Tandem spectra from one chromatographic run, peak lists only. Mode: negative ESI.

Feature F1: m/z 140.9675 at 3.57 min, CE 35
strong (>30%): 80.964
medium (5-30%): 140.968 74.993
weak (<5%): 63.961

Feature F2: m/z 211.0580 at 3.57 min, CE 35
strong (>30%): 64.969 148.112 63.961 141.001 146.097
medium (5-30%): 92.049 136.043 156.012 61.987
weak (<5%): 134.027 93.033 91.980 79.956

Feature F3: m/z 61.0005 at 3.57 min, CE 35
strong (>30%): 60.992

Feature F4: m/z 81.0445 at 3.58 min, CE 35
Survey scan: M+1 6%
strong (>30%): 81.045
medium (5-30%): 65.013 64.018

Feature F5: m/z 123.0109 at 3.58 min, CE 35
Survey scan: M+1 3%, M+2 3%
strong (>30%): 123.011 79.956

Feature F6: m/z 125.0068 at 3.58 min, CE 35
strong (>30%): 125.007 81.952
medium (5-30%): 81.960
weak (<5%): 65.997

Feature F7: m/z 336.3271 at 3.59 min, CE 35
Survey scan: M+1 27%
strong (>30%): 336.328
medium (5-30%): 274.881 123.011
weak (<5%): 318.888 58.029 125.007 61.987 241.158 307.015 50.901 62.019 74.065

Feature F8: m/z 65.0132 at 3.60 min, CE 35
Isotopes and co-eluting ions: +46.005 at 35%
strong (>30%): 65.013
weak (<5%): 64.005 64.969

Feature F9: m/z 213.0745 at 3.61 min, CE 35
strong (>30%): 213.078
medium (5-30%): 64.969 149.116 63.961 147.100
weak (<5%): 142.004 93.053 141.001 136.043 92.049 157.016 137.046 148.112 156.012

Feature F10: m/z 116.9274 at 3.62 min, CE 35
strong (>30%): 116.927
medium (5-30%): 99.925
weak (<5%): 90.009 73.028

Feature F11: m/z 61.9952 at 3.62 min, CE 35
strong (>30%): 61.987
medium (5-30%): 61.995

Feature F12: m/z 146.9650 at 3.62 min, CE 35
strong (>30%): 61.987 133.038
weak (<5%): 105.045 119.024 65.013 82.040 92.024

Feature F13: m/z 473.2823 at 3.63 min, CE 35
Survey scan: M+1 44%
strong (>30%): 473.283
medium (5-30%): 205.159
weak (<5%): 457.253 52.956 368.876 330.370

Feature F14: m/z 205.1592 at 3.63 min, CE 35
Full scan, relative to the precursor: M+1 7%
strong (>30%): 205.159
weak (<5%): 56.995 166.054 164.946 59.984 189.128

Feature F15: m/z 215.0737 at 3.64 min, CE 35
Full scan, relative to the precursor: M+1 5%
strong (>30%): 215.074
medium (5-30%): 66.965 149.116 65.957 147.100
weak (<5%): 144.000 144.008 93.053 138.038 142.996 92.049 159.011 139.042 171.019

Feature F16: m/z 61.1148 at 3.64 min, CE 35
strong (>30%): 60.992

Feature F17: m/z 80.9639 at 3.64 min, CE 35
strong (>30%): 80.964
medium (5-30%): 65.013
weak (<5%): 64.018

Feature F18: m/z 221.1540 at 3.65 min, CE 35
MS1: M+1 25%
strong (>30%): 221.154
weak (<5%): 123.011 160.937 180.948 120.944 162.950 127.076 56.995 207.139 71.049 164.945 134.037 206.126 151.945

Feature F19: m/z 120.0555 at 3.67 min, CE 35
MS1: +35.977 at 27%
strong (>30%): 120.056
weak (<5%): 79.029 65.013 65.997 61.987 79.956 68.915 93.045 94.870 61.012

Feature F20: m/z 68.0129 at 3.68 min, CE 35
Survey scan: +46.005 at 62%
strong (>30%): 68.013 50.002
weak (<5%): 65.997

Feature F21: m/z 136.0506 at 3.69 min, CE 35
strong (>30%): 136.051 118.040 109.040 63.961
medium (5-30%): 106.040 94.040 65.013 68.013 95.024 65.997 72.064 64.018 104.934 76.910

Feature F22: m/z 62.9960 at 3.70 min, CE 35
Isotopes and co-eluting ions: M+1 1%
strong (>30%): 62.996
weak (<5%): 60.992

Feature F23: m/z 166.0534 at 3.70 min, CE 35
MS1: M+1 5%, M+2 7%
strong (>30%): 166.054 79.956
weak (<5%): 80.964

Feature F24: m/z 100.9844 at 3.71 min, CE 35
strong (>30%): 56.995 58.029 84.950 74.993 57.033 67.057 81.965 69.020 66.079 69.018 69.047

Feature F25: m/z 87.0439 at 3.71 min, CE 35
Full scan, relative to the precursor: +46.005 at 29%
strong (>30%): 87.044
weak (<5%): 68.027 67.203

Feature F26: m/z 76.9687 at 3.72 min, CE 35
strong (>30%): 76.969
medium (5-30%): 59.984
weak (<5%): 59.966

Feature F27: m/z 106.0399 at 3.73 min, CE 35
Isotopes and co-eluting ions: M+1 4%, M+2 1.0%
strong (>30%): 106.040
medium (5-30%): 65.013 64.018
weak (<5%): 59.995 66.950

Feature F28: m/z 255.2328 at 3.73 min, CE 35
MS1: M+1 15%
strong (>30%): 255.233

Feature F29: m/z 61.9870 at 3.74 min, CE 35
strong (>30%): 61.987
medium (5-30%): 61.995

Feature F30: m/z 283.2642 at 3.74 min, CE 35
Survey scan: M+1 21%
strong (>30%): 283.264
weak (<5%): 140.967 80.964 265.074

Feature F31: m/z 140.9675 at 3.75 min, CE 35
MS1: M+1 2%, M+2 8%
strong (>30%): 80.964
medium (5-30%): 140.968

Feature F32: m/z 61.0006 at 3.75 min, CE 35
strong (>30%): 60.992

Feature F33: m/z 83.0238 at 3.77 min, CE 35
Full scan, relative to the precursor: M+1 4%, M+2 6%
strong (>30%): 83.024
weak (<5%): 68.000

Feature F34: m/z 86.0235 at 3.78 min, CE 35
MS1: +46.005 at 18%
strong (>30%): 86.023
medium (5-30%): 56.806 69.186 75.325 72.221 75.208 78.610 50.060 50.093

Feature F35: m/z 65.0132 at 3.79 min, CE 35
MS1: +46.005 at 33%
strong (>30%): 65.013
weak (<5%): 64.005 64.969

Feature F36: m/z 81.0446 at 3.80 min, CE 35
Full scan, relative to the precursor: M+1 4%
strong (>30%): 81.045
medium (5-30%): 65.013 64.018

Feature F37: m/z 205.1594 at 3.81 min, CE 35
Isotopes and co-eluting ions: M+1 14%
strong (>30%): 205.159
weak (<5%): 166.054 56.995 164.945 189.128 59.984

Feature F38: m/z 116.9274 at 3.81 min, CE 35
strong (>30%): 116.927
medium (5-30%): 99.925
weak (<5%): 73.028 90.009

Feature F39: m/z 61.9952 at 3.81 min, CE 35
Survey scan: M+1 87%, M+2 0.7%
strong (>30%): 61.987
medium (5-30%): 61.995
weak (<5%): 60.992

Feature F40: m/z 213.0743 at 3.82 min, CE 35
strong (>30%): 213.078
medium (5-30%): 64.969 149.116 63.961 147.100
weak (<5%): 142.004 141.001 92.049 93.053 136.043 157.015 137.046 65.968 148.112

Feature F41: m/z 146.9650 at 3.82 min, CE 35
strong (>30%): 61.987
medium (5-30%): 133.038 105.045
weak (<5%): 92.024 106.040 65.013 120.056 91.029

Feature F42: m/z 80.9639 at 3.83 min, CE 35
strong (>30%): 80.964
medium (5-30%): 65.013
weak (<5%): 64.018

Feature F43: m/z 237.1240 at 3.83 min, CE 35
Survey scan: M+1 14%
strong (>30%): 237.124
medium (5-30%): 193.134
weak (<5%): 196.926 220.842 210.078 176.915 136.922 150.128 220.831 183.067 69.084 142.041 65.013 50.009

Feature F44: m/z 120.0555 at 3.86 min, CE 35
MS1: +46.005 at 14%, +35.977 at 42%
strong (>30%): 120.056
weak (<5%): 79.029 65.013 65.997 105.032 93.008 93.044 117.836 61.987 50.042

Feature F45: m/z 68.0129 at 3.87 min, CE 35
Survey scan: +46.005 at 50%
strong (>30%): 68.013 50.002
weak (<5%): 65.997 57.908 55.002

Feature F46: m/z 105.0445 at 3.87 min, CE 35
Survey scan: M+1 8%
strong (>30%): 105.045
medium (5-30%): 64.018 65.013
weak (<5%): 59.995 87.924 69.046 65.977 72.016 88.979 69.061 69.049

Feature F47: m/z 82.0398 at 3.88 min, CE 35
strong (>30%): 82.040
medium (5-30%): 66.009 65.997 64.018

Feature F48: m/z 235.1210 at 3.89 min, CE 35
strong (>30%): 235.121 177.091
medium (5-30%): 218.094
weak (<5%): 220.098 217.111 217.087 207.139 220.146 190.099 216.103 149.096 203.071 216.922

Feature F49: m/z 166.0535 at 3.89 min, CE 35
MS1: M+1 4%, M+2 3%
strong (>30%): 166.054 79.956
weak (<5%): 80.964

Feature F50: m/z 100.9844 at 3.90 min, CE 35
strong (>30%): 56.995 74.993 58.029 84.950 60.992 74.073

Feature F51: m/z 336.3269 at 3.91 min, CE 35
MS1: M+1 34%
strong (>30%): 336.328
weak (<5%): 274.881 162.950 318.888 58.029 81.076 72.000 65.056

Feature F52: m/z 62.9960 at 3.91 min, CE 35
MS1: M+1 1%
strong (>30%): 62.996
weak (<5%): 60.992

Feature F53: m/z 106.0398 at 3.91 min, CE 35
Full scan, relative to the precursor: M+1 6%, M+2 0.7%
strong (>30%): 106.040
medium (5-30%): 65.013 64.018
weak (<5%): 59.995 103.919 59.942 100.099

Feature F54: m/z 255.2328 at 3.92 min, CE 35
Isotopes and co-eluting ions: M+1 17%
strong (>30%): 255.233

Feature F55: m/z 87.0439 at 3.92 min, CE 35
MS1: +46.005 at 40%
strong (>30%): 87.044
weak (<5%): 61.390 75.134 68.724 75.228 62.750 57.948

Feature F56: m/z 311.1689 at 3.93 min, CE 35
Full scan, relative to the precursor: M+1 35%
strong (>30%): 311.169
medium (5-30%): 183.012 188.939
weak (<5%): 204.913 184.019 206.949 166.053 144.066 146.965 227.031 216.009 74.023 187.848 164.946

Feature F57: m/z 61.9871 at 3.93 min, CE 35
strong (>30%): 61.987
medium (5-30%): 61.995

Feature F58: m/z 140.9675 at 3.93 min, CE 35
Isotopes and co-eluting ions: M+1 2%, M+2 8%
strong (>30%): 80.964
medium (5-30%): 140.968

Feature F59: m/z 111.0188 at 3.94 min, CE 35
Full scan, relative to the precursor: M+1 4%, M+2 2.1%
strong (>30%): 111.019
weak (<5%): 68.013 58.029 97.133 64.004 52.917 53.977

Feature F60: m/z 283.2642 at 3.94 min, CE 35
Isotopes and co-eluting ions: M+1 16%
strong (>30%): 283.264
weak (<5%): 214.443

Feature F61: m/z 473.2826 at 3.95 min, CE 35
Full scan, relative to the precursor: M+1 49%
strong (>30%): 473.283
medium (5-30%): 205.159
weak (<5%): 457.253 162.949 103.042 203.994 74.016 178.114 69.090 63.064

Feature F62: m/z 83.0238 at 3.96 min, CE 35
strong (>30%): 83.024
weak (<5%): 56.000

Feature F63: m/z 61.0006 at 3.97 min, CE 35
strong (>30%): 60.992

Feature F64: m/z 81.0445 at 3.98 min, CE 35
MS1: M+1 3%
strong (>30%): 81.045
medium (5-30%): 65.013 64.018

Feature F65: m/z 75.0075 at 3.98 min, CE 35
strong (>30%): 75.008
medium (5-30%): 59.966
weak (<5%): 69.129 56.407 55.710 66.528

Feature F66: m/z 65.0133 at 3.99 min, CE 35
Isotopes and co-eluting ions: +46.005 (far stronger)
strong (>30%): 65.013
weak (<5%): 64.005 64.969

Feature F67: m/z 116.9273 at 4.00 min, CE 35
strong (>30%): 116.927
medium (5-30%): 99.925
weak (<5%): 73.028 90.009

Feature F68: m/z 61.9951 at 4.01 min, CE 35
strong (>30%): 61.987
medium (5-30%): 61.995

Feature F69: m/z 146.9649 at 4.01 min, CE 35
strong (>30%): 61.987
medium (5-30%): 133.038
weak (<5%): 105.045 119.024

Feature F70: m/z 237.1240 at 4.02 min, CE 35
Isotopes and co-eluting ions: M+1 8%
strong (>30%): 237.124
medium (5-30%): 193.134
weak (<5%): 150.128 196.926 136.922 195.067 176.914 130.040 205.790 178.095 178.933 191.005

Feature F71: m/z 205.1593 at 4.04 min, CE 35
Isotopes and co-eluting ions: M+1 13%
strong (>30%): 205.159
medium (5-30%): 56.995
weak (<5%): 166.054 164.946 59.984 189.128 79.956

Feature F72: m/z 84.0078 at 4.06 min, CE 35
strong (>30%): 57.033
medium (5-30%): 63.960

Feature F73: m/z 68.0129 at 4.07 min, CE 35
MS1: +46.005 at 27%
strong (>30%): 68.013 50.002
weak (<5%): 65.997

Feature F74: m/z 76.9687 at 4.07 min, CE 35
strong (>30%): 76.969
medium (5-30%): 59.984
weak (<5%): 59.966

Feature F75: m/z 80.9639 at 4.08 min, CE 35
strong (>30%): 80.964
medium (5-30%): 65.013 64.018

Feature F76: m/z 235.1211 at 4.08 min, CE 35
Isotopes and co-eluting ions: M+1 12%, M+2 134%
strong (>30%): 235.121 177.091
medium (5-30%): 218.095 220.097
weak (<5%): 217.087 217.111 207.139 220.146 190.099 216.103 203.071 149.096 201.092

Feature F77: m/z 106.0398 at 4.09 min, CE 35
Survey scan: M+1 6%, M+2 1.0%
strong (>30%): 106.040
medium (5-30%): 65.013 64.018
weak (<5%): 59.995 100.947 53.932 73.095 58.021 50.990

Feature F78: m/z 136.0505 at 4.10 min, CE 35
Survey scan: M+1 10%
strong (>30%): 136.051 79.956 118.040 94.040 109.040 67.029 106.040 96.031
medium (5-30%): 65.013 64.969 71.970 93.045 117.106 89.914

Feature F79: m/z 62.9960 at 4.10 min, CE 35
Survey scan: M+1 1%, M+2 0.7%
strong (>30%): 62.996
weak (<5%): 60.992

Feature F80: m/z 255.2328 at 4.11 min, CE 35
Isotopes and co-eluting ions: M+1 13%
strong (>30%): 255.233

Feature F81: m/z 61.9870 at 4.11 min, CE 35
strong (>30%): 61.987
medium (5-30%): 61.995

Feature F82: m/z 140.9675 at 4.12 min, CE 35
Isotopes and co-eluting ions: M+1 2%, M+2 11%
strong (>30%): 80.964
medium (5-30%): 140.968
weak (<5%): 74.993

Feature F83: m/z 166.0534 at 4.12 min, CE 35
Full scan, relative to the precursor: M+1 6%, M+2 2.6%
strong (>30%): 166.054 79.956
weak (<5%): 80.964

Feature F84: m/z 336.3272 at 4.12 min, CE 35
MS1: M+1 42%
strong (>30%): 336.328
medium (5-30%): 318.888
weak (<5%): 274.881 58.029 254.907 61.987 227.028 179.873 126.099 92.058

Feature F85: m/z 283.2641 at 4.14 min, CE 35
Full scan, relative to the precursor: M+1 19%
strong (>30%): 283.264

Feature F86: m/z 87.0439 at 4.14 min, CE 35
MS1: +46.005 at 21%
strong (>30%): 87.044
weak (<5%): 75.306 78.758 75.346 61.277 69.198

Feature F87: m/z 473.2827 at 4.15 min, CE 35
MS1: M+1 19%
strong (>30%): 473.283
medium (5-30%): 205.159
weak (<5%): 457.251 61.987 399.176 66.903 258.723 382.343 386.336 139.891 75.922 75.981 95.966 75.903

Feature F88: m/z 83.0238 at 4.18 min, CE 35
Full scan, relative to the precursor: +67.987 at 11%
strong (>30%): 83.024
weak (<5%): 82.960 82.953

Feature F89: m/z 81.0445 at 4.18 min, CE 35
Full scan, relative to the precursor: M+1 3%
strong (>30%): 81.045
medium (5-30%): 65.013
weak (<5%): 64.018 73.073 74.978

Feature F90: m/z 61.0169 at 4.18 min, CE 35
strong (>30%): 60.992

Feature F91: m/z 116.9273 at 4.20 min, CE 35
strong (>30%): 116.927
medium (5-30%): 99.925
weak (<5%): 90.009 73.028

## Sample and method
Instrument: Q Exactive
Run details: method: HILIC negative mode DDA; material: standard mix of compounds in water; run type: standard; chromatography: HILIC; SeQuant ZIC- pHILIC (150 x 2.1mm,5um); sample source: Standards
Project: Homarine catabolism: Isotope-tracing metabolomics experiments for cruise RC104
